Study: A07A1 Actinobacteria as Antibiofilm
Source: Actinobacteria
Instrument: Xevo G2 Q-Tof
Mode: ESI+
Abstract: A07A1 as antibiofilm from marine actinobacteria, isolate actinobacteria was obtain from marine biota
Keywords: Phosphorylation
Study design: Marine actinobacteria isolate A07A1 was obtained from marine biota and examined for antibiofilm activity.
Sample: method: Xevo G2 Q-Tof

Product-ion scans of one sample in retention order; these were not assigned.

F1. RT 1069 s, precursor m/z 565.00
# Peak m/z | Relative intensity
430.089 | 0.170
429.089 | 0.392
371.102 | 0.355
357.068 | 0.242
356.070 | 0.359
355.070 | 1.000
351.253 | 0.222
342.018 | 0.177
341.018 | 0.589
295.227 | 0.428
281.051 | 0.452
277.216 | 0.518
266.999 | 0.303
95.086 | 0.208

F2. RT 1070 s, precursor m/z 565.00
# Peak m/z | Relative intensity
430.088 | 0.178
429.087 | 0.405
371.100 | 0.394
357.067 | 0.230
356.069 | 0.361
355.069 | 1.000
351.251 | 0.225
342.017 | 0.204
341.017 | 0.578
295.226 | 0.438
281.051 | 0.493
277.215 | 0.511
266.999 | 0.306
95.085 | 0.188

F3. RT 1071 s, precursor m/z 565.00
# Peak m/z | Relative intensity
430.088 | 0.162
429.087 | 0.395
371.100 | 0.364
357.068 | 0.225
356.070 | 0.362
355.069 | 1.000
351.252 | 0.220
342.018 | 0.194
341.017 | 0.566
295.227 | 0.417
281.050 | 0.453
277.216 | 0.481
266.999 | 0.311
95.086 | 0.180

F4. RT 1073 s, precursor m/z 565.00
# Peak m/z | Relative intensity
430.088 | 0.171
429.087 | 0.398
371.100 | 0.359
357.066 | 0.244
356.069 | 0.378
355.068 | 1.000
351.251 | 0.225
342.017 | 0.202
341.016 | 0.585
295.225 | 0.401
281.050 | 0.463
277.215 | 0.530
266.998 | 0.326
95.085 | 0.206

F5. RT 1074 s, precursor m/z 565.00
# Peak m/z | Relative intensity
430.088 | 0.170
429.088 | 0.375
371.101 | 0.369
357.068 | 0.232
356.070 | 0.363
355.070 | 1.000
351.252 | 0.205
342.018 | 0.185
341.017 | 0.583
295.226 | 0.397
281.051 | 0.475
277.216 | 0.498
266.999 | 0.321
95.086 | 0.197

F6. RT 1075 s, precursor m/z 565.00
# Peak m/z | Relative intensity
430.088 | 0.170
429.087 | 0.400
371.100 | 0.378
357.066 | 0.255
356.069 | 0.371
355.069 | 1.000
351.252 | 0.244
342.017 | 0.198
341.016 | 0.606
295.226 | 0.429
281.051 | 0.494
277.216 | 0.554
266.999 | 0.352
95.085 | 0.196

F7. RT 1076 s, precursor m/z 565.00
# Peak m/z | Relative intensity
429.087 | 0.387
371.100 | 0.338
357.066 | 0.240
356.069 | 0.365
355.068 | 1.000
353.228 | 0.177
351.251 | 0.240
342.017 | 0.214
341.016 | 0.598
295.226 | 0.416
281.050 | 0.486
277.215 | 0.555
266.998 | 0.332
95.085 | 0.190

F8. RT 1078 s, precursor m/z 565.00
# Peak m/z | Relative intensity
430.089 | 0.179
429.087 | 0.362
371.100 | 0.379
357.067 | 0.232
356.070 | 0.363
355.069 | 1.000
353.230 | 0.228
351.251 | 0.229
342.017 | 0.197
341.017 | 0.556
295.226 | 0.420
281.051 | 0.473
277.216 | 0.521
266.999 | 0.325

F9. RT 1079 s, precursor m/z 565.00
# Peak m/z | Relative intensity
429.087 | 0.392
371.100 | 0.337
357.066 | 0.234
356.069 | 0.333
355.069 | 1.000
353.227 | 0.234
351.251 | 0.228
342.017 | 0.186
341.017 | 0.581
295.226 | 0.425
281.050 | 0.448
277.215 | 0.538
266.999 | 0.346
95.085 | 0.166

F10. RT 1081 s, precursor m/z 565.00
# Peak m/z | Relative intensity
429.089 | 0.391
371.102 | 0.336
357.069 | 0.232
356.071 | 0.375
355.071 | 1.000
353.230 | 0.250
351.254 | 0.247
342.019 | 0.198
341.018 | 0.588
295.227 | 0.442
281.052 | 0.501
277.217 | 0.558
267.000 | 0.348
95.086 | 0.191

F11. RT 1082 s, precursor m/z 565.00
# Peak m/z | Relative intensity
429.088 | 0.413
371.100 | 0.375
357.066 | 0.242
356.070 | 0.369
355.069 | 1.000
353.229 | 0.262
351.252 | 0.234
342.017 | 0.203
341.017 | 0.593
295.226 | 0.450
281.051 | 0.501
277.216 | 0.593
266.999 | 0.350
95.085 | 0.193

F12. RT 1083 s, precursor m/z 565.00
# Peak m/z | Relative intensity
429.088 | 0.386
371.101 | 0.382
357.068 | 0.260
356.070 | 0.366
355.070 | 1.000
353.229 | 0.226
351.253 | 0.263
342.019 | 0.204
341.017 | 0.621
295.227 | 0.485
281.051 | 0.530
277.216 | 0.631
267.000 | 0.341
95.086 | 0.203

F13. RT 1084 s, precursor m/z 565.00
# Peak m/z | Relative intensity
429.089 | 0.395
371.101 | 0.358
357.067 | 0.217
356.070 | 0.373
355.069 | 1.000
353.228 | 0.273
351.252 | 0.263
342.017 | 0.205
341.017 | 0.625
295.226 | 0.521
281.051 | 0.521
277.216 | 0.679
266.999 | 0.365
95.085 | 0.202

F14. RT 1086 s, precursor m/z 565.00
# Peak m/z | Relative intensity
429.088 | 0.368
371.101 | 0.392
357.068 | 0.259
356.069 | 0.377
355.069 | 1.000
353.229 | 0.228
351.252 | 0.296
342.018 | 0.214
341.017 | 0.620
295.226 | 0.513
281.051 | 0.502
277.216 | 0.667
266.999 | 0.360
95.085 | 0.198

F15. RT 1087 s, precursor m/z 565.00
# Peak m/z | Relative intensity
429.088 | 0.391
371.100 | 0.357
357.067 | 0.259
356.070 | 0.389
355.069 | 1.000
353.229 | 0.250
351.252 | 0.269
342.017 | 0.203
341.018 | 0.608
295.227 | 0.521
281.051 | 0.477
277.216 | 0.637
266.999 | 0.331
95.086 | 0.203

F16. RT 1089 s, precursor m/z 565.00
# Peak m/z | Relative intensity
429.087 | 0.403
371.099 | 0.381
357.067 | 0.224
356.069 | 0.353
355.069 | 1.000
353.229 | 0.276
351.252 | 0.244
342.017 | 0.205
341.017 | 0.622
295.226 | 0.535
281.050 | 0.461
277.216 | 0.703
266.999 | 0.329
95.086 | 0.197

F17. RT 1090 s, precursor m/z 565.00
# Peak m/z | Relative intensity
429.087 | 0.392
371.100 | 0.343
357.067 | 0.220
356.069 | 0.337
355.068 | 1.000
353.228 | 0.248
351.251 | 0.291
342.017 | 0.191
341.016 | 0.546
295.226 | 0.521
281.050 | 0.474
277.215 | 0.632
266.997 | 0.314
95.085 | 0.225

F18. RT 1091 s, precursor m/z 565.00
# Peak m/z | Relative intensity
429.089 | 0.384
371.102 | 0.366
357.068 | 0.208
356.069 | 0.366
355.070 | 1.000
353.229 | 0.213
351.252 | 0.343
342.018 | 0.204
341.017 | 0.620
295.227 | 0.558
281.051 | 0.476
277.217 | 0.714
266.999 | 0.346
95.086 | 0.245

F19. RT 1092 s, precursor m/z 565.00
# Peak m/z | Relative intensity
557.441 | 0.236
429.090 | 0.375
371.103 | 0.371
357.069 | 0.246
356.072 | 0.386
355.071 | 1.000
351.254 | 0.341
341.019 | 0.611
295.228 | 0.667
281.052 | 0.549
277.217 | 0.777
267.000 | 0.327
109.101 | 0.223
95.086 | 0.253

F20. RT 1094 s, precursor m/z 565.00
# Peak m/z | Relative intensity
557.440 | 0.309
429.089 | 0.363
371.102 | 0.363
357.068 | 0.230
356.071 | 0.385
355.071 | 1.000
351.253 | 0.332
341.018 | 0.553
295.227 | 0.653
281.052 | 0.477
277.217 | 0.767
266.999 | 0.331
109.102 | 0.231
95.086 | 0.290

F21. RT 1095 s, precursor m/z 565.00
# Peak m/z | Relative intensity
557.440 | 0.319
429.090 | 0.401
371.102 | 0.385
357.069 | 0.234
356.071 | 0.389
355.071 | 1.000
351.253 | 0.426
341.019 | 0.619
295.228 | 0.762
281.052 | 0.537
277.217 | 0.988
267.000 | 0.364
109.102 | 0.256
95.086 | 0.326

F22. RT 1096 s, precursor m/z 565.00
# Peak m/z | Relative intensity
557.438 | 0.268
429.087 | 0.375
371.101 | 0.384
356.070 | 0.358
355.069 | 1.000
351.252 | 0.425
341.017 | 0.553
295.226 | 0.796
281.051 | 0.475
277.216 | 0.991
266.999 | 0.325
121.101 | 0.249
109.101 | 0.281
95.086 | 0.363

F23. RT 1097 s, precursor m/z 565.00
# Peak m/z | Relative intensity
513.415 | 0.243
429.089 | 0.355
371.102 | 0.334
357.069 | 0.237
356.071 | 0.318
355.070 | 0.921
351.253 | 0.386
341.019 | 0.542
295.227 | 0.800
281.052 | 0.457
277.217 | 1.000
266.999 | 0.290
109.102 | 0.277
95.086 | 0.380

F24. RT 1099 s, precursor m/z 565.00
# Peak m/z | Relative intensity
429.087 | 0.285
371.101 | 0.261
356.070 | 0.271
355.070 | 0.792
351.252 | 0.429
341.017 | 0.480
295.227 | 0.813
281.050 | 0.369
277.216 | 1.000
266.998 | 0.263
121.102 | 0.211
109.101 | 0.307
95.086 | 0.356
81.070 | 0.210

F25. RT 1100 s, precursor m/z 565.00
# Peak m/z | Relative intensity
429.090 | 0.277
371.103 | 0.236
356.071 | 0.259
355.070 | 0.713
351.254 | 0.422
341.018 | 0.388
295.228 | 0.823
281.051 | 0.342
277.217 | 1.000
266.999 | 0.242
121.102 | 0.243
109.102 | 0.317
95.086 | 0.391
81.070 | 0.215

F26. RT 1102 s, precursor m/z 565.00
# Peak m/z | Relative intensity
429.091 | 0.244
371.102 | 0.207
356.071 | 0.223
355.071 | 0.566
351.254 | 0.410
341.019 | 0.379
295.227 | 0.840
281.051 | 0.290
278.220 | 0.218
277.216 | 1.000
121.102 | 0.194
109.101 | 0.320
95.086 | 0.379
81.070 | 0.226

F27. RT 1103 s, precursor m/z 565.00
# Peak m/z | Relative intensity
429.088 | 0.192
356.070 | 0.194
355.069 | 0.495
351.251 | 0.404
341.017 | 0.296
333.242 | 0.181
295.227 | 0.751
281.051 | 0.263
278.220 | 0.204
277.216 | 1.000
121.101 | 0.200
109.101 | 0.276
95.085 | 0.350
81.070 | 0.195

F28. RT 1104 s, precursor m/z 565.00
# Peak m/z | Relative intensity
355.284 | 0.175
355.069 | 0.396
351.252 | 0.388
341.018 | 0.233
337.274 | 0.167
333.242 | 0.174
295.227 | 0.743
281.051 | 0.208
278.220 | 0.219
277.216 | 1.000
121.101 | 0.186
109.101 | 0.279
95.086 | 0.309
81.070 | 0.192

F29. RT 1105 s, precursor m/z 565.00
# Peak m/z | Relative intensity
355.282 | 0.179
355.069 | 0.348
351.251 | 0.439
341.017 | 0.194
333.240 | 0.174
296.229 | 0.160
295.226 | 0.790
281.050 | 0.202
278.218 | 0.202
277.215 | 1.000
121.101 | 0.178
109.101 | 0.275
95.085 | 0.286
81.070 | 0.165

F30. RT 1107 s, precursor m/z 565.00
# Peak m/z | Relative intensity
369.264 | 0.173
355.284 | 0.184
355.069 | 0.274
351.252 | 0.396
341.017 | 0.176
333.242 | 0.189
295.226 | 0.756
281.051 | 0.162
278.219 | 0.171
277.216 | 1.000
121.101 | 0.167
109.101 | 0.272
95.086 | 0.308
81.070 | 0.169
